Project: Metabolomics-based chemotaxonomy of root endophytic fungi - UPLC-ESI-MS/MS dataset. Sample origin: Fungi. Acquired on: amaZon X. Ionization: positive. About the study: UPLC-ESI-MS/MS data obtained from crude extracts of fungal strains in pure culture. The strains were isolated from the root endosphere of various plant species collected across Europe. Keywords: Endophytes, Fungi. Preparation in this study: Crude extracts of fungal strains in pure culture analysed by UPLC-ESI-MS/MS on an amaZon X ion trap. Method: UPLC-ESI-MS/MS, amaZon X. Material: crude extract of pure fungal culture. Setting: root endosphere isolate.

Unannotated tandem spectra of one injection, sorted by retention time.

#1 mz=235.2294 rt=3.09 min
175.099 999
217.103 973
173.090 571
215.117 555
189.136 432
216.109 229
163.158 156
161.122 153
207.061 143
159.040 143
123.129 134
191.072 131
187.086 129
199.104 114

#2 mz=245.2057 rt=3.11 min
217.117 999
227.099 995
173.119 674
215.027 604
199.073 566
187.060 545
215.186 519
189.053 505
171.037 485
175.050 483
209.085 433
203.151 413
120.054 411
157.117 401

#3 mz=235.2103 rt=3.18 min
217.112 999
215.071 929
175.086 904
173.125 664
189.113 310
161.112 264
163.104 239
187.099 235
199.069 229
123.073 218
191.091 164
147.085 158
216.135 137
206.996 137

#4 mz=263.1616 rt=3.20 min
245.101 999
199.144 620
227.106 472
217.087 276
243.103 257
234.949 238
189.072 231
175.136 214
233.996 204
209.167 200
220.036 191
161.078 187
203.886 166
175.911 156

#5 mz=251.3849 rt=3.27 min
233.099 999
215.047 771
232.126 381
205.173 226
187.113 207
191.071 145
206.096 142
173.001 138
208.948 109
230.853 87
231.141 85
133.139 82
139.080 80
174.039 79

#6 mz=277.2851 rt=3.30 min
259.176 999
217.090 531
241.117 485
187.090 390
163.156 258
233.131 232
235.059 223
217.247 204
218.159 176
257.150 165
205.071 159
252.836 149
107.042 139
260.031 134

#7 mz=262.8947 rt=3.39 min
245.108 999
227.134 463
243.047 459
217.155 420
207.081 400
189.044 392
234.978 389
157.971 374
234.008 337
199.183 333
131.047 239
171.100 233
217.856 231
220.088 229

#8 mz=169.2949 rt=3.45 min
148.815 999
139.021 490
149.136 411
123.020 225
135.052 210
124.986 82
131.073 43

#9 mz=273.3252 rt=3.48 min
144.092 999
255.054 600
256.025 358
253.155 317
161.143 238
225.106 155
134.132 136
229.140 121
163.213 116
254.305 111
237.015 102
199.084 97
111.122 96
192.928 93

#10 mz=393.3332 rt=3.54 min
300.099 999
375.102 406
216.102 366
361.067 248
301.103 182
343.069 96
333.116 85
217.048 70
376.097 50
362.125 42
204.059 21
334.064 21

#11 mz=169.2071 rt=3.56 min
151.008 999
150.056 646
111.137 342
121.146 339
149.865 294
144.865 202

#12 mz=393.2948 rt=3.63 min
300.071 999
375.071 536
216.077 380
361.112 329
301.048 182
376.126 145
268.148 111
343.099 87
377.239 74
374.042 73
362.058 68
333.060 60
204.056 60
149.124 46

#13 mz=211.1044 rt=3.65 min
191.049 999
192.078 380
135.077 294
173.103 201
193.106 155
183.090 148
174.996 118
157.084 110
127.084 108
194.061 83
165.147 76
159.116 65
150.866 58
130.991 52

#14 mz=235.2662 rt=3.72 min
175.110 999
215.084 786
217.164 701
173.117 494
189.170 406
161.096 221
159.079 194
187.167 192
147.105 188
176.088 183
133.079 134
199.111 130
191.108 126
123.096 123

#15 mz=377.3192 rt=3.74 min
359.141 999
243.072 684
315.174 385
333.253 308
342.139 263
360.148 253
341.135 238
251.113 127
357.968 86
297.177 69
324.142 61
244.031 60
197.058 59
348.874 55

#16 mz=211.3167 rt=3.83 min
193.072 999
191.086 363
179.034 189
151.138 128
167.014 126
183.075 107
194.143 98
181.128 79
145.115 70
173.051 70
174.084 66
192.107 54
163.022 46
125.116 42

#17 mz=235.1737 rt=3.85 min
175.106 999
217.127 860
215.120 800
173.094 582
189.154 471
203.038 386
163.092 255
199.073 240
191.091 213
147.098 202
161.109 196
176.095 174
202.022 147
216.045 141

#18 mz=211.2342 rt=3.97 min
193.032 999
191.060 951
191.966 271
133.076 180
147.095 153
163.053 153
111.126 150
178.898 147
181.147 143
193.964 128
134.983 115
167.053 100
137.050 93
190.838 89

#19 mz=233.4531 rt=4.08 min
191.055 999
215.005 519
187.061 172
173.152 90
175.102 83
135.124 64
161.075 48
216.974 46
157.087 38
163.068 36
176.959 31
145.150 25
205.078 22

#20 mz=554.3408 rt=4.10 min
495.970 999
497.005 386
497.993 249
536.019 159
437.943 139
477.921 89
491.997 83
492.974 71
438.941 69
230.138 69
538.070 53
479.867 46
494.050 42
537.018 42

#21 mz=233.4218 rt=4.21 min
215.107 999
173.080 613
175.123 513
191.042 436
213.084 206
187.145 204
135.006 202
147.138 139
214.100 119
159.072 101
189.146 100
121.095 92
157.033 88
161.119 87

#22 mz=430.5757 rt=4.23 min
412.238 999
398.244 853
234.135 566
415.215 546
267.135 467
413.242 248
399.282 211
384.051 206
252.109 175
195.168 139
207.122 132
394.409 129
306.085 127
193.113 121

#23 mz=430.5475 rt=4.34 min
412.211 999
413.147 462
411.111 325
415.226 272
332.041 254
370.034 180
300.057 171
350.041 168
384.013 115
422.428 112
394.241 112
401.402 105
398.357 101
358.097 97

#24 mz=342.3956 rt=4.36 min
324.170 999
282.134 754
325.227 527
306.158 377
282.298 347
264.223 326
323.088 221
283.232 208
132.094 185
279.114 184
185.191 157
281.057 136
227.134 107
307.165 93

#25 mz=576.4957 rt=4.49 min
461.221 999
326.189 793
251.102 470
211.141 340
462.270 165
223.127 154
183.132 127
327.124 83
252.148 77
212.164 72
439.212 63
515.021 52
325.831 47
440.315 41

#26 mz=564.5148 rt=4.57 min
548.346 999
547.268 598
435.296 472
322.253 165
546.201 69
527.209 40
528.963 36
309.146 30
453.339 28
317.204 27
209.177 26
541.846 26
530.282 24
417.246 23

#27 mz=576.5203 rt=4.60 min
461.201 999
326.164 812
251.100 561
211.141 399
462.259 317
284.075 303
183.155 300
317.122 294
557.122 250
558.875 230
559.253 211
281.954 195
558.002 151
441.048 150

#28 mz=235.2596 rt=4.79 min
191.016 999
217.054 222
175.128 118
173.053 90
215.207 85
189.045 70
119.087 61
161.168 48
205.120 45
217.270 40
101.133 39
187.200 35
193.186 32
177.074 25

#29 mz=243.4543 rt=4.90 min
197.104 999
225.062 951
168.046 332
215.089 310
183.125 261
186.066 250
172.100 179
158.012 117
187.120 114
201.078 112
207.026 105
157.073 100
133.170 95
216.056 87

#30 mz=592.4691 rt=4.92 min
575.176 999
547.265 445
557.264 236
279.107 167
576.214 158
297.043 150
204.996 146
243.069 123
261.093 116
573.021 111
574.183 109
558.262 99
177.089 99
309.031 91

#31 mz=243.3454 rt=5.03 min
168.068 999
186.031 900
197.140 511
225.101 407
183.092 242
223.119 204
187.070 189
201.062 185
169.020 152
215.182 145
199.089 131
143.107 94
131.156 90
185.177 90

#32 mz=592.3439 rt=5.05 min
575.180 999
573.088 585
492.218 497
547.196 288
574.054 254
574.284 248
533.975 248
492.713 238
295.223 177
261.125 166
350.014 157
545.975 149
546.237 142
337.112 133

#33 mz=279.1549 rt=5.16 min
259.165 999
261.077 570
243.106 497
241.193 384
225.092 232
201.143 217
159.159 202
189.168 185
217.144 156
260.121 142
215.187 114
185.096 112
233.119 109
199.137 108

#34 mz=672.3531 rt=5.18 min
654.284 999
653.987 891
655.174 737
636.019 620
375.036 518
625.004 393
510.098 376
656.004 308
656.294 290
625.823 266
627.955 255
613.741 253
612.042 242
652.868 242

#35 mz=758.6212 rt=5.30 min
588.201 999
344.150 351
589.195 267
721.045 98
345.192 77
710.869 73
726.770 69
712.918 68
739.064 67
693.881 64
740.308 64
739.804 62
650.937 56
738.734 56

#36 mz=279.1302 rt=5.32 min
261.100 999
243.123 476
225.117 157
159.136 124
177.126 110
262.111 92
197.098 62
183.151 55
244.099 49
215.134 46
185.097 45
201.191 37
157.074 31
219.111 31

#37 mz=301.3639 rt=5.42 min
283.143 999
284.140 506
281.144 440
172.928 282
181.197 240
197.057 225
265.157 205
212.196 185
201.170 174
247.029 166
205.147 166
199.194 154
229.105 148
241.959 126

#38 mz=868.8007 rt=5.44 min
722.409 999
723.400 429
414.309 231
866.485 127
724.413 92
415.369 52
576.359 42
850.444 37
396.228 27
398.326 22

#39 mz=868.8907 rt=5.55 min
850.459 999
722.413 647
851.443 491
866.482 211
723.339 175
414.274 131
852.404 119
378.308 77
723.527 65
724.420 62
396.334 60
720.362 49
704.367 47
705.407 44

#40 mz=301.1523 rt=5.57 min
281.133 999
283.088 850
282.078 482
263.138 412
283.306 294
240.162 260
245.101 251
215.017 224
247.134 210
265.108 206
185.099 175
284.152 162
223.148 148
282.254 147

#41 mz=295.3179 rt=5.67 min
277.037 999
275.202 673
276.008 591
248.004 522
279.118 405
284.116 312
101.133 311
265.111 271
211.147 266
229.209 224
249.126 219
263.928 213
225.957 208
257.044 201

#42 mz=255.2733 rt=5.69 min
237.141 999
151.099 132
225.175 127
235.114 78
139.135 73
211.128 64
127.136 49
219.143 40
193.114 33
169.111 32
143.140 29
123.085 27
175.186 25
238.170 25

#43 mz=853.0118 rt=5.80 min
706.448 999
707.374 512
398.339 224
708.392 125
706.675 123
399.373 67
560.384 34
380.292 28
561.396 22

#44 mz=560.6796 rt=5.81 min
398.333 999
399.342 294
380.338 106
381.301 40
366.201 32
384.287 32
367.406 25
400.297 22

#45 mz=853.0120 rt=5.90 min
706.413 999
707.383 493
398.330 233
708.365 114
399.331 74
560.327 39
561.341 26
380.301 24

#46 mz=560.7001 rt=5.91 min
398.309 999
399.359 321
380.303 111
542.163 99
524.222 55
482.709 45
543.120 45
498.898 41
380.455 39
429.206 29
180.030 28
382.305 27
400.358 27
368.317 27

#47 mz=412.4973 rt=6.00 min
397.300 999
396.264 427
410.262 372
267.155 262
206.140 261
126.131 205
383.027 191
368.215 185
394.267 175
239.178 156
398.299 148
142.998 135
179.991 135
341.240 133

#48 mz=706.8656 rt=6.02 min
560.354 999
561.352 321
398.305 264
399.330 108
562.323 85
688.330 58
689.278 35
646.069 35
380.259 31
689.445 26
675.383 25
563.264 23
659.818 22

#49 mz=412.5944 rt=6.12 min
394.259 999
396.273 844
397.253 558
251.146 472
393.186 388
209.072 328
383.956 291
370.040 250
385.402 244
383.082 230
401.428 208
350.175 204
381.165 203
384.288 195

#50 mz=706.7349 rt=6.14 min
560.339 999
561.336 397
398.300 294
704.398 124
399.382 112
380.354 83
688.333 68
562.310 66
674.326 60
675.337 47
689.460 43
587.384 41
558.381 39
400.354 29

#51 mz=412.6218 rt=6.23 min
397.242 999
206.200 211
267.138 164
145.095 118
268.126 111
396.078 101
150.114 100
215.084 92
396.362 91
340.212 90
171.004 84
209.152 82
394.260 72
210.133 71

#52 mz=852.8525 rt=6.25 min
706.419 999
707.397 416
398.331 221
708.400 120
850.492 71
399.333 38
380.259 30
560.329 21

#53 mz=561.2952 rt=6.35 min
245.135 999
281.070 741
199.124 530
263.117 501
227.105 290
185.149 188
217.140 147
200.160 124
246.118 112
209.112 73
264.162 65
163.156 63
203.076 62
157.168 62

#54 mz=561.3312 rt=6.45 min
245.099 999
199.121 755
281.125 726
263.089 576
227.139 237
185.130 213
246.118 136
217.093 113
264.085 113
280.259 112
163.135 108
183.055 96
158.129 88
203.108 88

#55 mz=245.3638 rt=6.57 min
199.144 999
227.103 514
185.126 301
209.126 136
217.115 121
171.068 117
183.146 113
159.100 99
157.120 83
201.112 78
131.159 78
145.083 77
117.117 70
173.127 68

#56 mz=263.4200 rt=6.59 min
243.112 999
245.127 903
215.124 466
199.124 334
244.117 240
217.164 208
197.128 196
225.146 188
227.131 160
201.139 157
173.116 132
145.145 127
183.143 126
233.170 104

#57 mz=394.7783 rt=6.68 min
381.241 999
380.248 643
375.130 373
377.225 360
332.009 348
269.157 338
379.328 294
255.056 283
363.190 278
234.185 274
145.138 247
227.197 227
268.157 219
334.055 213

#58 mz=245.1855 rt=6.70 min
199.141 999
227.143 649
185.131 488
157.112 233
217.132 228
209.128 180
183.155 165
197.106 131
171.121 127
159.113 117
131.066 97
143.109 82
163.133 81
145.140 80

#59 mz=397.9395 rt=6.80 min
396.320 999
327.368 795
199.090 728
381.233 562
380.215 457
253.149 429
211.205 428
337.270 385
279.085 374
131.079 367
352.077 350
379.150 350
129.024 340
382.208 317

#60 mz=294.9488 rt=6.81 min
277.181 999
208.115 327
155.084 166
193.084 134
175.066 115
109.101 111
137.079 101
207.138 97
189.177 96
147.062 93
275.176 61
107.091 59
203.120 59
209.113 57
